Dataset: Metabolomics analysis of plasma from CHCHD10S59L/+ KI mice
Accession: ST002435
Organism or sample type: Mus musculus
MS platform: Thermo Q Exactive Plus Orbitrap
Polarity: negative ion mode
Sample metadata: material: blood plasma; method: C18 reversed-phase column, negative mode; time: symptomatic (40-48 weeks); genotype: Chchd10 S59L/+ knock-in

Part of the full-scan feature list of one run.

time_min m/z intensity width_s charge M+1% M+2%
0.75 695.775 1.6e5 3 - - -
0.75 746.789 7.2e5 4 - - -
0.75 780.783 7.1e5 4 1 57 -
0.75 838.737 6.4e5 3 - - -
0.75 858.757 5.5e5 5 - - -
0.75 298.881 4.6e5 3 - - -
0.75 768.704 4.3e5 3 - - -
0.75 846.725 4.0e5 3 - - -
0.75 464.806 3.3e5 4 - - -
0.75 831.252 2.9e5 2 2 163 -
0.75 678.802 2.8e5 4 1 46 -
0.75 798.802 2.7e5 5 - - -
0.75 747.291 2.6e5 3 1 63 -
0.75 839.239 2.3e5 3 - - -
0.75 865.246 2.1e5 5 - - -
0.75 815.278 2.0e5 2 - - -
0.75 808.742 2.0e5 3 - - -
0.75 548.768 1.7e5 3 - - -
0.75 436.854 1.5e5 2 - - -
0.75 671.814 1.5e5 4 - - -
0.75 684.742 1.0e6 3 1 9 48
0.75 796.757 8.4e5 3 1 72 35
0.75 830.751 6.7e5 4 1 71 -
0.75 836.692 6.1e5 3 1 22 -
0.75 616.755 5.6e5 3 - - -
0.75 728.769 5.2e5 2 1 57 31
0.75 770.750 4.5e5 3 - - -
0.75 771.750 4.4e5 3 1 24 -
0.75 812.731 3.8e5 3 - - -
0.75 855.710 3.2e5 3 - - -
0.75 382.842 2.9e5 3 - - -
0.75 588.804 2.8e5 3 - - -
0.75 797.259 2.7e5 3 - - -
0.75 842.783 2.7e5 6 - - -
0.75 770.702 2.4e5 3 - - -
0.75 740.754 2.4e5 3 - - -
0.75 686.788 2.3e5 3 1 53 -
0.75 618.753 2.2e5 3 - - -
0.75 823.266 2.1e5 5 - - -
0.75 866.245 2.1e5 3 2 79 -
0.75 214.919 1.8e5 3 - - -
0.75 862.699 1.8e5 2 - - -
0.75 730.270 1.5e5 2 2 103 -
0.76 380.844 9.7e5 3 - - -
0.76 774.795 6.9e5 5 1 19 -
0.76 839.736 6.0e5 3 1 33 -
0.76 763.763 5.9e5 3 1 57 -
0.76 841.784 2.8e5 5 - - -
0.76 854.711 2.6e5 2 - - -
0.76 672.766 2.5e5 3 - - -
0.76 656.792 2.4e5 3 - - -
0.76 857.259 2.3e5 3 - - -
0.76 782.284 2.3e5 2 - - -
0.76 756.776 2.0e5 2 - - -
0.76 745.743 2.0e5 2 - - -
0.76 744.744 1.9e5 3 - - -
0.76 764.264 1.7e5 3 - - -
0.76 771.252 1.7e5 3 - - -
0.76 747.788 4.3e5 4 - - -
0.76 739.802 2.2e5 5 - - -
0.76 694.776 1.9e5 3 - - -
0.76 755.278 1.6e5 5 - - -
0.77 724.780 1.7e5 5 - - -
0.77 222.049 2.6e5 3 - - -
0.77 391.960 2.3e5 2 - - -
0.77 455.863 2.1e5 2 - - -
0.77 459.947 1.6e5 1 - - -
0.78 323.972 2.2e5 1 - - -
0.78 407.933 2.2e5 1 - - -
0.78 187.996 2.1e5 2 - - -
0.78 543.909 1.9e5 2 - - -
0.78 475.921 1.9e5 1 - - -
0.78 547.907 6.4e5 2 - - -
0.78 448.960 5.9e5 2 - - -
0.78 132.922 5.2e5 2 - - -
0.78 731.804 4.3e5 2 - - -
0.78 663.816 4.3e5 2 - - -
0.78 799.793 3.6e5 2 - - -
0.78 783.818 3.5e5 2 - - -
0.78 600.909 3.3e5 2 - - -
0.78 652.924 3.0e5 1 - - -
0.78 199.033 3.0e5 2 - - -
0.78 532.921 2.8e5 2 - - -
0.78 568.962 2.7e5 2 - - -
0.78 668.897 2.6e5 1 - - -
0.78 851.806 2.5e5 1 - - -
0.78 581.853 2.4e5 2 - - -
0.78 307.998 2.3e5 2 - - -
0.78 736.885 2.2e5 1 - - -
0.78 239.065 2.2e5 2 - - -
0.78 531.933 2.1e5 2 - - -
0.78 867.779 1.8e5 1 - - -
0.78 232.963 1.7e5 1 - - -
0.79 364.998 9.3e5 2 - - -
0.79 579.855 7.7e5 2 - - -
0.79 432.986 7.2e5 2 - - -
0.79 511.867 6.8e5 2 - - -
0.79 647.843 6.8e5 2 1 12 28
0.79 631.868 6.4e5 2 - - -
0.79 156.027 6.0e5 2 - - -
0.79 715.830 5.6e5 2 - - -
0.79 516.948 4.5e5 2 - - -
0.79 699.856 4.3e5 2 - - -
0.79 584.936 4.2e5 2 - - -
0.79 500.974 4.2e5 2 - - -
0.79 417.012 3.8e5 2 - - -
0.79 615.894 3.5e5 2 - - -
0.79 595.829 3.3e5 2 - - -
0.79 116.920 3.1e5 2 - - -
0.79 767.844 2.7e5 2 - - -
0.79 240.010 2.6e5 2 - - -
0.79 683.882 2.0e5 2 - - -
0.79 513.865 2.0e5 2 - - -
0.79 464.934 1.9e5 2 - - -
0.79 717.828 1.7e5 1 - - -
0.79 485.000 1.6e5 1 - - -
0.79 733.803 1.5e5 2 - - -
0.79 229.023 1.1e6 3 1 10 9
0.79 349.025 8.1e5 2 - - -
0.79 443.880 6.0e5 2 - - -
0.79 297.011 5.3e5 2 - - -
0.79 380.973 5.1e5 2 - - -
0.79 463.945 3.8e5 2 - - -
0.79 497.891 2.5e5 2 - - -
0.79 590.876 2.3e5 2 - - -
0.79 595.957 2.1e5 2 - - -
0.79 611.931 2.0e5 1 - - -
0.79 445.877 1.5e5 2 - - -
0.80 574.902 3.6e5 2 - - -
0.80 558.928 2.9e5 2 - - -
0.80 254.026 2.8e5 2 - - -
0.80 527.969 2.8e5 2 - - -
0.80 642.890 2.6e5 2 - - -
0.80 322.014 2.6e5 2 - - -
0.80 658.864 2.3e5 2 - - -
0.80 710.878 2.2e5 2 - - -
0.80 579.984 2.1e5 1 - - -
0.80 361.916 2.0e5 2 - - -
0.80 421.949 1.9e5 2 - - -
0.80 522.888 1.9e5 2 - - -
0.80 405.975 1.8e5 2 - - -
0.80 726.853 1.6e5 1 - - -
0.80 626.916 1.6e5 2 - - -
0.80 390.001 1.5e5 1 - - -
0.80 663.946 1.5e5 1 - - -
0.80 305.962 1.5e5 2 - - -
0.80 422.954 8.2e5 2 - - -
0.80 338.992 7.6e5 2 - - -
0.80 154.061 5.4e5 7 - - -
0.80 490.941 5.2e5 2 - - -
0.80 236.015 4.7e5 2 - - -
0.80 506.915 4.4e5 2 - - -
0.80 444.008 4.1e5 2 - - -
0.80 202.012 4.1e5 3 - - -
0.80 376.020 3.8e5 2 - - -
0.80 511.995 3.1e5 2 - - -
0.80 428.034 3.0e5 2 - - -
0.80 251.032 2.7e5 3 - - -
0.80 459.982 2.6e5 2 - - -
0.80 375.892 2.4e5 2 - - -
0.80 337.988 2.4e5 2 - - -
0.80 319.977 2.2e5 2 - - -
0.80 474.966 2.0e5 2 - - -
0.80 310.064 1.8e5 2 - - -
0.80 122.024 1.7e5 4 - - -
0.80 416.997 1.6e5 2 - - -
0.80 455.030 1.6e5 1 - - -
0.80 265.048 9.2e5 2 - - -
0.80 308.033 7.5e5 3 - - -
0.80 354.966 6.2e5 2 - - -
0.80 438.927 4.9e5 2 - - -
0.80 360.047 4.9e5 2 - - -
0.80 406.979 4.5e5 2 - - -
0.80 309.024 3.7e5 5 - - -
0.80 263.926 3.4e5 3 - - -
0.80 281.022 3.4e5 2 - - -
0.80 418.001 2.5e5 2 - - -
0.80 313.114 2.3e5 2 - - -
0.80 315.025 2.2e5 2 - - -
0.80 258.050 1.7e5 4 - - -
0.80 304.003 1.7e5 1 - - -
0.81 249.022 8.6e5 2 - - -
0.81 251.989 4.1e5 3 - - -
0.81 223.932 3.4e5 3 - - -
0.81 321.086 3.3e5 3 - - -
0.81 291.931 2.7e5 2 - - -
0.81 288.975 2.7e5 2 - - -
0.81 293.042 2.2e5 1 - - -
0.81 293.050 9.6e5 6 - - -
0.81 356.983 2.5e5 5 - - -
0.81 175.999 2.4e5 3 - - -
0.81 433.975 2.2e5 2 - - -
0.82 168.027 6.0e5 3 - - -
0.82 454.051 5.5e5 4 - - -
0.82 155.045 3.7e5 3 - - -
0.82 601.047 3.1e5 2 - - -
0.82 533.060 2.8e5 2 - - -
0.82 286.103 2.4e5 2 - - -
0.82 330.999 2.4e5 2 - - -
0.82 361.021 2.3e5 2 - - -
0.82 433.057 2.1e5 2 - - -
0.82 125.023 1.0e6 4 - - -
0.82 449.098 9.3e5 3 - - -
0.82 102.026 7.0e5 1 - - -
0.82 438.076 6.2e5 3 - - -
0.82 102.055 6.2e5 2 - - -
0.82 465.072 4.0e5 3 - - -
0.82 168.042 3.5e5 4 - - -
0.82 517.086 3.2e5 2 - - -
0.82 349.999 2.9e5 2 - - -
0.82 522.038 2.8e5 3 - - -
0.82 266.037 2.7e5 5 - - -
0.82 528.107 2.5e5 1 - - -
0.82 506.064 1.8e5 2 - - -
0.82 115.027 1.8e5 5 - - -
0.83 354.152 1.0e6 3 - - -
0.83 108.011 1.0e6 3 - - -
0.83 293.033 6.5e5 2 - - -
0.83 559.205 5.7e5 2 - - -
0.83 214.033 4.9e5 3 - - -
0.83 268.104 3.9e5 3 - - -
0.83 250.093 3.8e5 3 - - -
0.83 73.028 3.7e5 3 - - -
0.83 455.153 3.4e5 3 - - -
0.83 288.057 3.0e5 3 - - -
0.83 74.023 2.9e5 2 - - -
0.83 345.047 2.7e5 2 - - -
0.83 99.044 2.5e5 3 - - -
0.83 429.008 2.3e5 2 - - -
0.83 205.922 1.9e5 3 - - -
0.83 470.024 1.9e5 2 - - -
0.83 299.098 1.8e5 2 - - -
0.83 334.025 1.7e5 2 - - -
0.83 386.063 1.0e6 3 1 17 -
0.83 288.076 8.9e5 3 - - -
0.83 402.165 6.8e5 3 - - -
0.83 214.023 6.7e5 2 - - -
0.83 228.064 4.9e5 4 - - -
0.83 414.165 4.8e5 3 - - -
0.83 182.056 3.7e5 3 - - -
0.83 106.980 3.6e5 3 - - -
0.83 359.120 3.5e5 3 - - -
0.83 112.015 3.2e5 2 - - -
0.83 431.192 3.1e5 2 - - -
0.83 72.008 3.1e5 5 - - -
0.83 354.048 2.9e5 3 - - -
0.83 111.008 2.6e5 3 - - -
0.83 538.012 2.5e5 3 - - -
0.83 107.034 2.3e5 3 - - -
0.83 90.930 1.9e5 3 - - -
0.83 282.012 1.7e5 3 - - -
0.83 539.114 1.5e5 2 - - -
0.84 374.032 1.0e6 3 1 16 -
0.84 83.013 7.3e5 2 - - -
0.84 125.003 6.7e5 3 - - -
0.84 58.005 5.0e5 4 - - -
0.84 241.023 4.5e5 3 - - -
0.84 115.039 4.3e5 4 - - -
0.84 543.164 3.5e5 2 - - -
0.84 232.026 3.2e5 2 - - -
0.84 375.154 2.8e5 2 - - -
0.84 125.034 2.3e5 4 - - -
0.84 378.037 2.3e5 3 - - -
0.84 351.141 2.3e5 3 - - -
0.84 112.050 1.5e5 4 - - -
0.84 307.085 5.4e5 3 - - -
0.84 442.019 2.8e5 2 - - -
0.84 218.010 2.6e5 4 - - -
0.84 140.010 2.6e5 7 - - -
0.84 270.092 2.0e5 4 - - -
0.84 482.166 1.8e5 2 - - -
0.84 104.389 1.6e5 2 - - -
0.84 177.040 7.2e5 4 - - -
0.84 339.141 6.6e5 3 - - -
0.84 148.024 3.6e5 3 - - -
0.84 97.028 3.3e5 3 - - -
0.84 351.026 2.7e5 3 - - -
0.84 175.091 2.6e5 4 - - -
0.84 293.012 2.6e5 3 - - -
0.84 268.087 2.4e5 2 - - -
0.84 387.995 2.2e5 2 - - -
0.84 450.139 2.1e5 2 - - -
0.84 270.066 1.9e5 3 - - -
0.84 502.002 1.5e5 5 - - -
0.85 160.061 7.8e5 3 - - -
0.85 308.986 3.7e5 2 - - -
0.85 403.037 2.7e5 4 - - -
0.85 141.018 1.9e5 5 - - -
0.85 221.078 1.7e5 2 - - -
0.85 185.092 1.6e5 2 - - -
0.85 189.087 1.0e6 3 - - -
0.85 207.051 6.0e5 5 - - -
0.85 480.019 4.6e5 5 - - -
0.85 166.028 3.7e5 3 - - -
0.85 482.127 3.7e5 2 - - -
0.85 240.998 3.6e5 2 - - -
0.85 346.093 3.2e5 3 - - -
0.85 312.131 2.6e5 3 - - -
0.85 376.974 2.2e5 2 - - -
0.85 103.039 2.1e5 6 - - -
0.85 498.102 2.0e5 2 - - -
0.86 280.104 6.0e5 3 - - -
0.86 410.036 4.8e5 3 - - -
0.86 369.110 3.7e5 4 - - -
0.86 292.073 3.2e5 3 - - -
0.86 301.009 3.2e5 2 - - -
0.86 352.010 2.7e5 2 - - -
0.86 291.989 2.5e5 3 - - -
0.86 434.013 2.1e5 5 - - -
0.86 566.089 1.8e5 2 - - -
0.86 200.890 1.8e5 2 - - -
0.86 323.038 1.6e5 3 - - -
0.86 261.023 9.8e5 3 - - -
0.86 99.007 8.3e5 5 - - -
0.86 171.945 5.9e5 5 - - -
0.86 411.115 5.8e5 3 - - -
0.86 316.983 4.5e5 2 - - -
0.86 129.018 4.0e5 5 - - -
0.86 184.915 3.7e5 7 - - -
0.86 242.052 2.7e5 3 - - -
0.86 266.089 2.6e5 3 - - -
0.86 282.052 2.6e5 2 - - -
0.86 328.031 2.3e5 2 - - -
0.86 122.024 2.3e5 3 - - -
0.86 445.054 1.9e5 3 - - -
0.87 118.926 9.7e5 3 - - -
0.87 263.078 7.6e5 3 - - -
0.87 97.003 5.3e5 2 - - -
0.87 308.099 3.9e5 4 - - -
0.87 295.001 3.4e5 3 - - -
0.87 427.090 2.8e5 2 - - -
0.87 418.038 2.8e5 3 - - -
0.87 180.033 2.6e5 3 - - -
0.87 336.142 2.4e5 2 - - -
0.87 495.993 2.3e5 4 - - -
0.87 499.179 1.8e5 3 - - -
0.87 196.072 1.0e6 2 - - -
0.87 169.985 9.8e5 3 - - -
0.87 221.066 9.6e5 3 - - -
0.87 163.017 8.5e5 2 - - -
0.87 279.090 7.3e5 3 - - -
0.87 350.013 7.1e5 2 - - -
0.87 136.006 6.9e5 3 - - -
0.87 215.991 5.3e5 3 - - -
0.87 323.099 4.9e5 3 - - -
0.87 294.120 4.7e5 2 - - -
0.87 253.948 4.5e5 3 - - -
0.87 305.961 4.4e5 3 - - -
0.87 188.104 4.2e5 2 - - -
0.87 139.050 3.8e5 1 - - -
0.87 472.179 3.5e5 3 - - -
0.87 499.154 2.9e5 3 - - -
0.87 114.019 2.7e5 3 - - -
0.87 321.935 2.7e5 3 - - -
0.87 301.056 2.6e5 3 - - -
0.87 409.097 2.6e5 3 - - -
0.87 231.967 2.5e5 5 - - -
0.87 487.179 2.4e5 2 - - -
0.87 147.029 2.4e5 3 - - -
0.87 289.055 2.2e5 3 - - -
0.87 425.034 2.1e5 3 - - -
0.87 537.168 1.9e5 3 - - -
0.87 479.103 1.9e5 2 - - -
0.87 460.168 1.6e5 1 - - -
0.87 303.015 1.5e5 2 - - -
0.88 312.094 8.6e5 3 1 15 -
0.88 68.994 7.3e5 5 - - -
0.88 346.988 6.5e5 2 - - -
0.88 279.027 6.0e5 3 - - -
0.88 271.068 5.3e5 2 - - -
0.88 347.031 4.6e5 2 - - -
0.88 91.002 4.5e5 3 - - -
0.88 362.962 4.5e5 2 - - -
0.88 331.014 4.3e5 3 - - -
0.88 644.219 4.1e5 2 - - -
0.88 334.039 3.1e5 2 - - -
0.88 363.010 2.8e5 3 - - -
0.88 133.026 2.8e5 2 - - -
0.88 580.090 2.7e5 2 - - -
0.88 261.979 2.7e5 4 - - -
0.88 114.055 2.6e5 1 - - -
0.88 104.927 2.5e5 4 - - -
0.88 90.932 1.8e5 5 - - -
0.88 454.975 1.7e5 1 - - -
0.88 281.088 1.7e5 2 - - -
0.88 496.129 9.9e5 2 1 19 -
0.88 315.094 6.7e5 3 1 26 -
0.88 512.103 5.2e5 2 - - -
0.88 263.039 3.9e5 3 - - -
0.88 385.967 3.6e5 2 - - -
0.88 348.055 3.0e5 2 - - -
0.88 564.117 2.5e5 2 - - -
0.88 145.097 2.5e5 3 - - -
0.88 315.984 2.4e5 2 - - -
0.88 320.988 2.1e5 3 - - -
0.88 118.926 1.0e6 1 - - -
0.88 471.076 9.4e5 2 - - -
0.88 325.006 7.9e5 2 - - -
0.88 244.963 7.8e5 3 - - -
0.88 103.919 7.7e5 4 - - -
